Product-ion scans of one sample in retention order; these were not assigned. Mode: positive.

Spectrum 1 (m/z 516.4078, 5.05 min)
481.3698 (999), 339.2879 (233), 117.0357 (131), 499.3888 (85), 443.3758 (71), 407.3444 (62), 453.4046 (49), 467.4374 (46), 199.1077 (45), 265.2477 (45)

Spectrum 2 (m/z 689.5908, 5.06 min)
689.5864 (999), 184.0718 (292), 393.2872 (33), 678.4971 (16), 185.0745 (15), 671.5713 (15), 514.4556 (14), 504.3139 (14), 672.4738 (13), 149.0190 (12)

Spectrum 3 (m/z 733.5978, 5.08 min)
675.5437 (999), 184.0729 (310), 455.3120 (152), 592.5075 (130), 548.4778 (77), 301.1417 (48), 715.5438 (25), 616.1786 (20)

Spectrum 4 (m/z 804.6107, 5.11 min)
804.6101 (999), 184.0729 (110), 339.2902 (101), 340.2925 (72), 413.2663 (62), 386.2789 (56), 385.2742 (45), 414.2722 (39), 786.5298 (29), 619.5182 (22)

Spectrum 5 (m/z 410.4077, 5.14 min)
410.4029 (999), 393.2935 (602), 393.3720 (350), 149.0203 (312), 150.0272 (255), 151.0290 (218), 59.0650 (182), 132.1350 (147), 280.1646 (80), 281.1678 (60)

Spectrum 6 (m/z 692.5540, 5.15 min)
692.5526 (999), 184.0724 (233), 414.2679 (199), 413.2667 (138), 577.5173 (68), 301.1448 (62), 302.1448 (38), 385.2687 (20), 657.5047 (18), 675.5035 (9)

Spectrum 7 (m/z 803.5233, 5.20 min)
803.5298 (999), 339.2907 (448), 413.2668 (429), 385.2734 (195), 785.5165 (116), 184.0736 (61), 785.6121 (26), 519.4897 (20), 475.2920 (19), 743.5237 (14)

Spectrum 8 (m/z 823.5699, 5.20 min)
823.5654 (999), 805.5551 (184), 638.5549 (122), 340.2946 (92), 184.0743 (76), 339.2900 (58), 341.2909 (39), 386.2766 (37), 385.2771 (29), 387.2806 (28)

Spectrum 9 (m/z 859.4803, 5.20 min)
859.4846 (999), 599.5027 (212), 519.4860 (190), 503.1909 (184), 520.4902 (179), 801.5898 (166), 842.5601 (35), 799.5137 (27), 313.2667 (23), 184.0732 (21)

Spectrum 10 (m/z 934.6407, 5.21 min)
934.6401 (999), 749.4228 (219), 693.3563 (141), 527.2961 (111), 637.3008 (81), 731.4171 (76), 805.4944 (64), 675.3542 (55), 471.2407 (49), 581.2388 (48)

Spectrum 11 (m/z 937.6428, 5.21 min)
879.5735 (999), 937.6502 (720), 519.4857 (165), 751.4292 (43), 696.3679 (39), 808.5073 (28), 678.3730 (23), 529.3057 (20)

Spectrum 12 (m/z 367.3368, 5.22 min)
367.3390 (999), 88.1125 (805), 89.1150 (265), 322.3121 (65), 285.3016 (47), 285.2597 (45), 189.1626 (39), 161.1310 (37), 229.2017 (35), 147.1176 (35)

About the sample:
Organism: Mus musculus
Study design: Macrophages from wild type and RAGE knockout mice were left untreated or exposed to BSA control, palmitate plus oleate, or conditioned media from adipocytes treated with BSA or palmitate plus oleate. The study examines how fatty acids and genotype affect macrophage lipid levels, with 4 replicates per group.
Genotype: RAGE knockout
Method: QTOF positive mode
Material: macrophages
Treatment: palmitate + oleate
Project: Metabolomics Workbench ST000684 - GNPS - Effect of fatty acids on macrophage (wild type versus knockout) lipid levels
